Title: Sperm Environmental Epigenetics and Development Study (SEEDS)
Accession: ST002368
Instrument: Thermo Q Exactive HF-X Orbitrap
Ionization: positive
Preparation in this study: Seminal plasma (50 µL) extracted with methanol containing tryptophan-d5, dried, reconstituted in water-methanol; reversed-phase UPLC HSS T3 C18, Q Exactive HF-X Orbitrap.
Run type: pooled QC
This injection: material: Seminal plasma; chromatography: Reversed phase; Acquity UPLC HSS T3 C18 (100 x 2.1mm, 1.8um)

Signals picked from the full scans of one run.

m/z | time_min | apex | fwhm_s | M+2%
289.803 | 1.71 | 2.4e6 | 5 | -
283.033 | 1.71 | 2.2e6 | 6 | -
345.079 | 1.71 | 1.5e6 | 9 | -
376.660 | 1.71 | 1.2e6 | 9 | -
100.076 | 1.71 | 1.2e6 | 12 | -
441.209 | 1.73 | 2.6e7 | 4 | -
273.648 | 1.73 | 6.2e6 | 4 | -
546.289 | 1.73 | 5.2e6 | 4 | -
260.160 | 1.73 | 4.5e6 | 4 | -
262.128 | 1.73 | 1.7e6 | 5 | -
152.071 | 1.73 | 1.1e6 | 14 | -
182.067 | 1.75 | 1.7e7 | 5 | -
87.094 | 1.75 | 7.9e6 | 5 | -
115.075 | 1.75 | 6.6e6 | 7 | -
255.095 | 1.75 | 5.5e6 | 3 | -
187.108 | 1.75 | 2.9e6 | 6 | -
70.073 | 1.75 | 2.1e6 | 5 | -
180.052 | 1.75 | 2.0e6 | 3 | -
202.119 | 1.75 | 1.3e6 | 7 | -
97.065 | 1.75 | 1.2e6 | 9 | -
324.129 | 1.75 | 1.0e6 | 5 | -
263.196 | 1.77 | 1.2e7 | 5 | -
241.155 | 1.77 | 7.1e6 | 26 | -
213.123 | 1.77 | 3.1e6 | 19 | -
114.091 | 1.77 | 2.6e6 | 8 | -
365.614 | 1.77 | 1.7e6 | 5 | -
439.191 | 1.77 | 1.6e6 | 5 | -
344.173 | 1.79 | 2.3e6 | 5 | -
453.172 | 1.79 | 2.3e6 | 6 | -
234.108 | 1.81 | 2.8e6 | 7 | -
135.011 | 1.81 | 2.2e6 | 5 | -
331.161 | 1.84 | 8.4e6 | 4 | -
132.958 | 1.84 | 7.8e6 | 7 | -
120.981 | 1.84 | 7.7e6 | 7 | -
243.579 | 1.84 | 5.9e6 | 5 | -
98.984 | 1.84 | 4.1e6 | 6 | -
148.976 | 1.84 | 1.7e6 | 8 | -
113.023 | 1.84 | 1.1e6 | 23 | -
377.926 | 1.86 | 2.8e7 | 5 | -
139.003 | 1.86 | 2.4e7 | 4 | -
378.177 | 1.86 | 2.1e7 | 5 | -
157.013 | 1.86 | 1.3e7 | 5 | -
154.048 | 1.86 | 1.1e7 | 5 | -
242.629 | 1.86 | 1.0e7 | 4 | -
118.123 | 1.86 | 9.6e6 | 7 | -
197.006 | 1.86 | 9.5e6 | 5 | -
434.201 | 1.86 | 8.5e6 | 4 | -
111.008 | 1.86 | 6.4e6 | 5 | -
503.901 | 1.86 | 6.3e6 | 7 | -
359.156 | 1.86 | 3.5e6 | 7 | -
87.044 | 1.86 | 3.2e6 | 12 | -
473.715 | 1.86 | 2.7e6 | 4 | -
307.083 | 1.86 | 2.5e6 | 9 | -
274.948 | 1.86 | 1.2e6 | 7 | -
230.981 | 1.86 | 1.0e6 | 7 | -
262.091 | 1.88 | 1.6e7 | 7 | -
488.235 | 1.88 | 8.8e6 | 12 | -
528.414 | 1.88 | 5.1e6 | 10 | -
263.196 | 1.90 | 2.0e7 | 6 | -
87.094 | 1.90 | 5.0e6 | 7 | -
432.238 | 1.90 | 3.8e6 | 9 | -
317.116 | 1.90 | 3.5e6 | 9 | -
131.721 | 1.90 | 2.8e6 | 9 | -
75.032 | 1.90 | 2.5e6 | 7 | -
301.143 | 1.90 | 2.0e6 | 9 | -
447.202 | 1.90 | 2.0e6 | 6 | -
218.988 | 1.90 | 1.7e6 | 10 | -
158.118 | 1.90 | 1.4e6 | 18 | -
347.149 | 1.90 | 1.1e6 | 6 | -
448.211 | 1.90 | 9.9e5 | 10 | -
166.072 | 1.92 | 9.0e6 | 6 | -
216.054 | 1.92 | 3.0e6 | 9 | -
244.079 | 1.92 | 2.9e6 | 7 | -
232.027 | 1.92 | 2.2e6 | 9 | -
285.178 | 1.92 | 2.2e6 | 10 | -
339.098 | 1.92 | 1.5e6 | 10 | -
204.063 | 1.92 | 1.3e6 | 6 | -
365.174 | 1.92 | 9.4e5 | 9 | -
132.111 | 1.94 | 1.4e7 | 7 | -
188.054 | 1.94 | 5.7e6 | 5 | -
176.066 | 1.94 | 5.4e6 | 7 | -
203.053 | 1.94 | 1.7e6 | 15 | -
230.114 | 2.01 | 6.1e6 | 7 | -
127.037 | 2.03 | 2.7e7 | 6 | -
102.970 | 2.03 | 1.2e7 | 8 | -
338.169 | 2.03 | 6.5e6 | 7 | -
231.098 | 2.03 | 5.4e6 | 6 | -
91.039 | 2.03 | 4.9e6 | 21 | -
362.844 | 2.03 | 2.7e6 | 7 | -
132.105 | 2.03 | 2.6e6 | 6 | -
203.972 | 2.03 | 1.7e6 | 6 | -
221.982 | 2.03 | 1.6e6 | 6 | -
253.079 | 2.03 | 1.5e6 | 6 | -
158.081 | 2.03 | 9.6e5 | 6 | -
350.841 | 2.05 | 1.7e7 | 9 | -
204.979 | 2.05 | 1.1e7 | 6 | -
120.981 | 2.05 | 1.1e7 | 10 | -
189.007 | 2.05 | 9.2e6 | 6 | -
229.124 | 2.05 | 8.0e6 | 7 | -
87.044 | 2.05 | 7.3e6 | 6 | -
105.055 | 2.05 | 5.6e6 | 6 | -
259.092 | 2.05 | 5.2e6 | 7 | -
149.019 | 2.05 | 4.0e6 | 4 | -
207.018 | 2.05 | 2.6e6 | 6 | -
525.758 | 2.05 | 2.3e6 | 7 | -
281.074 | 2.05 | 1.7e6 | 7 | -
314.123 | 2.05 | 1.0e6 | 9 | -
266.640 | 2.08 | 2.1e7 | 7 | -
136.953 | 2.08 | 1.2e7 | 10 | -
132.958 | 2.08 | 1.1e7 | 10 | -
257.635 | 2.08 | 4.4e6 | 7 | -
98.984 | 2.08 | 4.3e6 | 43 | -
140.068 | 2.08 | 2.9e6 | 12 | -
86.060 | 2.08 | 2.6e6 | 7 | -
329.145 | 2.08 | 1.9e6 | 9 | -
102.115 | 2.08 | 1.3e6 | 58 | -
124.037 | 2.08 | 9.6e5 | 29 | -
102.970 | 2.10 | 1.7e7 | 18 | -
118.943 | 2.10 | 7.9e6 | 39 | -
144.998 | 2.10 | 3.2e6 | 60 | -
172.993 | 2.10 | 2.4e6 | 43 | -
415.943 | 2.10 | 2.3e6 | 7 | -
90.948 | 2.13 | 4.7e6 | 40 | -
87.081 | 2.13 | 4.0e6 | 97 | -
373.195 | 2.13 | 3.8e6 | 9 | -
415.692 | 2.13 | 2.5e6 | 10 | -
108.958 | 2.13 | 1.8e6 | 34 | -
123.946 | 2.13 | 1.2e6 | 40 | -
174.992 | 2.13 | 9.4e5 | 35 | -
193.068 | 2.15 | 2.0e7 | 6 | -
136.953 | 2.15 | 1.3e7 | 9 | -
85.028 | 2.15 | 9.5e6 | 6 | -
238.093 | 2.15 | 8.1e6 | 6 | -
149.961 | 2.15 | 8.1e6 | 46 | -
372.944 | 2.15 | 5.7e6 | 8 | -
240.121 | 2.15 | 3.6e6 | 8 | -
101.096 | 2.15 | 2.8e6 | 73 | -
164.948 | 2.15 | 2.2e6 | 37 | -
316.498 | 2.15 | 1.9e6 | 6 | -
130.965 | 2.15 | 1.7e6 | 134 | -
135.946 | 2.15 | 1.6e6 | 26 | -
130.982 | 2.15 | 1.3e6 | 17 | -
138.055 | 2.15 | 1.3e6 | 9 | -
125.961 | 2.15 | 1.2e6 | 29 | -
227.938 | 2.15 | 1.1e6 | 42 | -
496.924 | 2.15 | 1.0e6 | 9 | -
167.972 | 2.18 | 2.8e6 | 42 | -
159.065 | 2.18 | 2.4e6 | 8 | -
294.155 | 2.18 | 2.3e6 | 12 | -
144.102 | 2.18 | 1.7e6 | 10 | -
219.136 | 2.18 | 1.3e6 | 6 | -
120.981 | 2.20 | 1.2e7 | 9 | -
132.958 | 2.20 | 1.1e7 | 9 | -
218.132 | 2.20 | 3.0e6 | 5 | -
127.039 | 2.20 | 2.7e6 | 28 | -
177.956 | 2.20 | 2.1e6 | 38 | -
157.047 | 2.20 | 1.8e6 | 6 | -
185.042 | 2.20 | 1.4e6 | 7 | -
360.200 | 2.20 | 1.4e6 | 6 | -
89.060 | 2.20 | 1.0e6 | 43 | -
223.064 | 2.23 | 2.2e7 | 24 | -
394.702 | 2.23 | 1.6e7 | 8 | -
394.953 | 2.23 | 1.2e7 | 8 | -
73.065 | 2.23 | 1.2e7 | 89 | -
661.316 | 2.23 | 9.5e6 | 6 | -
350.135 | 2.23 | 7.9e6 | 6 | -
233.759 | 2.23 | 6.0e6 | 6 | -
342.152 | 2.23 | 4.3e6 | 6 | -
358.121 | 2.23 | 4.2e6 | 8 | -
525.935 | 2.23 | 3.6e6 | 8 | -
357.617 | 2.23 | 3.5e6 | 6 | -
82.789 | 2.23 | 2.8e6 | 6 | -
129.066 | 2.23 | 2.4e6 | 6 | -
395.454 | 2.23 | 2.2e6 | 6 | -
390.198 | 2.23 | 1.9e6 | 6 | -
322.156 | 2.23 | 1.7e6 | 6 | -
82.790 | 2.23 | 1.7e6 | 6 | -
239.083 | 2.23 | 1.5e6 | 6 | -
346.172 | 2.23 | 1.2e6 | 6 | -
343.140 | 2.23 | 1.1e6 | 6 | -
322.648 | 2.23 | 1.0e6 | 6 | -
362.125 | 2.23 | 9.8e5 | 6 | -
138.954 | 2.23 | 9.7e5 | 42 | -
189.007 | 2.28 | 7.6e6 | 5 | -
204.979 | 2.28 | 6.4e6 | 6 | -
207.018 | 2.28 | 3.6e6 | 6 | -
127.037 | 2.28 | 3.5e6 | 6 | -
148.976 | 2.28 | 2.9e6 | 66 | -
149.019 | 2.28 | 1.6e6 | 6 | -
221.982 | 2.28 | 9.6e5 | 6 | -
104.107 | 2.30 | 2.7e7 | 19 | -
118.123 | 2.30 | 1.8e7 | 31 | -
387.151 | 2.30 | 5.2e6 | 8 | -
153.128 | 2.30 | 3.9e6 | 347 | -
201.087 | 2.30 | 3.2e6 | 6 | -
376.805 | 2.30 | 2.3e6 | 12 | -
176.985 | 2.30 | 1.9e6 | 79 | -
191.972 | 2.30 | 1.8e6 | 82 | -
409.133 | 2.30 | 1.6e6 | 6 | -
537.745 | 2.30 | 1.0e6 | 5 | -
130.982 | 2.30 | 9.7e5 | 23 | -
213.053 | 2.30 | 9.7e5 | 6 | -
545.732 | 2.33 | 2.5e7 | 5 | -
239.103 | 2.33 | 1.5e7 | 5 | -
150.969 | 2.33 | 1.3e7 | 24 | -
136.076 | 2.33 | 5.2e6 | 7 | -
127.050 | 2.33 | 9.9e5 | 8 | -
276.144 | 2.35 | 1.1e7 | 7 | -
406.181 | 2.35 | 2.0e6 | 6 | -
444.212 | 2.35 | 1.3e6 | 7 | -
444.463 | 2.35 | 1.2e6 | 6 | -
392.619 | 2.35 | 1.1e6 | 6 | -
546.253 | 2.38 | 1.5e7 | 6 | -
256.758 | 2.38 | 5.6e6 | 7 | -
376.650 | 2.38 | 3.2e6 | 7 | -
730.312 | 2.38 | 1.9e6 | 9 | -
234.134 | 2.38 | 1.6e6 | 18 | -
384.633 | 2.38 | 1.6e6 | 7 | -
187.008 | 2.38 | 1.5e6 | 149 | -
474.207 | 2.38 | 1.2e6 | 6 | -
262.082 | 2.38 | 9.9e5 | 7 | -
230.114 | 2.40 | 1.2e7 | 6 | -
265.118 | 2.40 | 2.3e6 | 7 | -
198.113 | 2.40 | 1.0e6 | 7 | -
418.193 | 2.43 | 2.6e7 | 6 | -
223.064 | 2.43 | 2.2e7 | 9 | -
387.934 | 2.43 | 1.3e7 | 4 | -
397.172 | 2.43 | 1.2e7 | 4 | -
386.677 | 2.43 | 1.0e7 | 6 | -
790.359 | 2.43 | 1.0e7 | 4 | -
276.773 | 2.43 | 9.2e6 | 6 | -
406.674 | 2.43 | 8.7e6 | 6 | -
310.147 | 2.43 | 8.1e6 | 4 | -
309.947 | 2.43 | 8.1e6 | 4 | -
744.328 | 2.43 | 5.1e6 | 6 | -
261.430 | 2.43 | 3.9e6 | 9 | -
383.658 | 2.43 | 3.7e6 | 9 | -
195.113 | 2.43 | 2.8e6 | 4 | -
228.574 | 2.43 | 2.5e6 | 6 | -
99.044 | 2.43 | 2.0e6 | 32 | -
98.920 | 2.43 | 1.8e6 | 7 | -
399.627 | 2.43 | 1.7e6 | 9 | -
440.175 | 2.43 | 1.6e6 | 6 | -
391.641 | 2.43 | 1.5e6 | 9 | -
236.560 | 2.43 | 1.2e6 | 6 | -
399.123 | 2.43 | 1.1e6 | 6 | -
93.165 | 2.43 | 9.6e5 | 6 | -
381.157 | 2.45 | 1.3e7 | 6 | -
392.148 | 2.45 | 4.0e6 | 6 | -
761.307 | 2.45 | 2.7e6 | 6 | -
400.130 | 2.45 | 2.6e6 | 7 | -
150.969 | 2.47 | 1.6e7 | 9 | -
479.562 | 2.47 | 1.5e7 | 4 | -
132.958 | 2.47 | 1.4e7 | 15 | -
163.977 | 2.47 | 1.3e7 | 29 | -
134.118 | 2.47 | 9.4e6 | 21 | -
116.986 | 2.47 | 9.1e6 | 19 | -
338.169 | 2.47 | 2.7e6 | 4 | -
406.713 | 2.47 | 2.6e6 | 6 | -
406.964 | 2.47 | 1.9e6 | 6 | -
178.964 | 2.47 | 1.5e6 | 78 | -
380.112 | 2.47 | 1.1e6 | 6 | -
120.981 | 2.49 | 1.0e7 | 20 | -
84.960 | 2.49 | 1.0e7 | 54 | -
161.012 | 2.49 | 2.2e6 | 83 | -
111.023 | 2.49 | 1.5e6 | 82 | -
86.060 | 2.52 | 9.2e6 | 6 | -
364.156 | 2.52 | 6.9e6 | 4 | -
140.068 | 2.52 | 3.2e6 | 15 | -
150.969 | 2.54 | 1.6e7 | 8 | -
102.970 | 2.54 | 1.5e7 | 19 | -
147.085 | 2.54 | 4.0e6 | 4 | -
260.149 | 2.57 | 8.3e6 | 7 | -
169.067 | 2.57 | 8.0e6 | 6 | -
252.108 | 2.57 | 1.6e6 | 6 | -
223.064 | 2.59 | 2.0e7 | 15 | -
175.048 | 2.59 | 1.8e7 | 8 | -
153.066 | 2.59 | 1.6e7 | 5 | -
269.113 | 2.59 | 8.0e6 | 5 | -
154.050 | 2.59 | 5.0e6 | 5 | -
187.108 | 2.59 | 3.9e6 | 4 | -
338.169 | 2.59 | 3.1e6 | 4 | -
127.039 | 2.59 | 2.2e6 | 34 | -
322.156 | 2.62 | 1.9e7 | 4 | -
526.217 | 2.62 | 8.6e6 | 8 | -
350.813 | 2.62 | 6.5e6 | 4 | -
294.155 | 2.62 | 2.9e6 | 21 | -
304.145 | 2.62 | 2.2e6 | 4 | -
413.696 | 2.64 | 2.6e7 | 7 | -
661.316 | 2.64 | 7.4e6 | 4 | -
400.211 | 2.64 | 6.2e6 | 4 | -
173.079 | 2.64 | 2.8e6 | 7 | -
212.103 | 2.64 | 1.5e6 | 4 | -
234.134 | 2.64 | 9.8e5 | 8 | -
308.638 | 2.66 | 8.1e6 | 7 | -
366.151 | 2.66 | 1.5e6 | 7 | -
198.113 | 2.66 | 1.4e6 | 7 | -
296.124 | 2.68 | 1.1e7 | 6 | -
154.069 | 2.68 | 1.0e7 | 4 | -
386.677 | 2.70 | 5.1e6 | 8 | -
365.659 | 2.70 | 3.9e6 | 5 | -
397.186 | 2.70 | 2.9e6 | 12 | -
335.169 | 2.70 | 2.8e6 | 4 | -
129.055 | 2.70 | 1.2e6 | 7 | -
132.958 | 2.73 | 1.6e7 | 15 | -
118.086 | 2.73 | 8.5e6 | 73 | -
366.680 | 2.73 | 6.8e6 | 4 | -
287.148 | 2.73 | 5.9e6 | 4 | -
276.773 | 2.73 | 2.8e6 | 8 | -
249.054 | 2.73 | 1.6e6 | 5 | -
346.434 | 2.75 | 1.9e7 | 4 | -
118.123 | 2.75 | 1.7e7 | 50 | -
163.977 | 2.75 | 1.4e7 | 17 | -
206.042 | 2.75 | 1.3e7 | 4 | -
116.986 | 2.75 | 1.3e7 | 17 | -
166.050 | 2.75 | 1.2e7 | 4 | -
148.039 | 2.75 | 3.2e6 | 4 | -
106.049 | 2.75 | 1.3e6 | 18 | -
361.172 | 2.77 | 1.7e7 | 4 | -
153.060 | 2.77 | 1.1e7 | 4 | -
790.359 | 2.77 | 7.9e6 | 4 | -
356.671 | 2.77 | 6.0e6 | 8 | -
437.537 | 2.77 | 5.5e6 | 6 | -
406.673 | 2.77 | 4.0e6 | 10 | -
414.656 | 2.77 | 4.0e6 | 6 | -
153.054 | 2.77 | 3.6e6 | 7 | -
475.227 | 2.77 | 3.3e6 | 7 | -
264.144 | 2.77 | 2.0e6 | 10 | -
282.097 | 2.77 | 1.4e6 | 7 | -
246.134 | 2.77 | 1.3e6 | 10 | -
164.985 | 2.80 | 1.4e7 | 24 | -
359.918 | 2.80 | 6.2e6 | 8 | -
479.556 | 2.80 | 5.0e6 | 6 | -
102.128 | 2.80 | 1.2e6 | 45 | -
406.959 | 2.82 | 2.4e7 | 4 | -
407.210 | 2.82 | 2.2e7 | 4 | -
542.612 | 2.82 | 6.1e6 | 4 | -
147.077 | 2.82 | 1.6e6 | 10 | -
132.958 | 2.84 | 1.6e7 | 23 | -
150.969 | 2.84 | 1.6e7 | 22 | -
163.977 | 2.84 | 1.5e7 | 23 | -
134.997 | 2.84 | 1.0e7 | 40 | -
310.140 | 2.84 | 1.0e7 | 4 | -
120.981 | 2.84 | 8.2e6 | 32 | -
284.147 | 2.84 | 2.2e6 | 4 | -
152.969 | 2.84 | 1.6e6 | 124 | -
260.149 | 2.87 | 7.3e6 | 4 | -
410.193 | 2.87 | 6.9e6 | 6 | -
144.066 | 2.87 | 6.6e6 | 6 | -
122.974 | 2.87 | 1.9e6 | 80 | -
295.780 | 2.89 | 1.1e7 | 4 | -
413.691 | 2.89 | 3.3e6 | 7 | -
139.037 | 2.89 | 1.2e6 | 4 | -
115.039 | 2.89 | 1.2e6 | 59 | -
492.251 | 2.94 | 6.7e6 | 7 | -
199.547 | 2.94 | 9.6e5 | 4 | -
257.113 | 2.96 | 2.8e7 | 6 | -
279.095 | 2.96 | 5.5e6 | 6 | -
128.046 | 2.96 | 4.4e6 | 4 | -
549.602 | 2.96 | 1.1e6 | 10 | -
106.050 | 2.96 | 9.3e5 | 26 | -
378.175 | 2.99 | 8.2e6 | 6 | -
443.167 | 2.99 | 4.2e6 | 4 | -
311.124 | 3.01 | 1.1e7 | 4 | -
296.153 | 3.01 | 3.8e6 | 4 | -
187.058 | 3.03 | 9.9e5 | 9 | -
309.098 | 3.06 | 4.8e6 | 7 | -
142.086 | 3.06 | 2.2e6 | 6 | -
101.060 | 3.06 | 1.2e6 | 6 | -
148.061 | 3.06 | 1.0e6 | 6 | -
367.856 | 3.08 | 1.4e7 | 4 | -
472.483 | 3.11 | 6.6e6 | 6 | -
472.733 | 3.11 | 5.9e6 | 6 | -
378.188 | 3.11 | 5.2e6 | 6 | -
378.389 | 3.11 | 4.2e6 | 6 | -
276.144 | 3.11 | 2.3e6 | 4 | -
378.589 | 3.11 | 2.2e6 | 9 | -
164.985 | 3.13 | 1.7e7 | 20 | -
173.029 | 3.13 | 7.2e6 | 41 | -
173.079 | 3.18 | 2.2e7 | 6 | -
191.074 | 3.18 | 6.9e6 | 6 | -
250.080 | 3.18 | 3.1e6 | 6 | -
331.179 | 3.18 | 1.6e6 | 7 | -
120.080 | 3.20 | 1.3e6 | 7 | -
217.050 | 3.23 | 8.3e6 | 6 | -
177.058 | 3.23 | 1.5e6 | 6 | -
159.047 | 3.23 | 1.1e6 | 9 | -
437.715 | 3.25 | 2.8e7 | 4 | -
437.965 | 3.25 | 2.5e7 | 4 | -
134.997 | 3.25 | 1.2e7 | 14 | -
583.284 | 3.25 | 6.9e6 | 4 | -
140.068 | 3.25 | 4.6e6 | 15 | -
438.467 | 3.25 | 4.3e6 | 4 | -
511.907 | 3.25 | 3.2e6 | 6 | -
149.003 | 3.25 | 1.6e6 | 313 | -
164.985 | 3.28 | 2.1e7 | 10 | -
116.986 | 3.28 | 2.0e7 | 31 | -
132.958 | 3.28 | 1.7e7 | 12 | -
163.977 | 3.28 | 1.6e7 | 10 | 3
150.969 | 3.28 | 1.5e7 | 10 | -
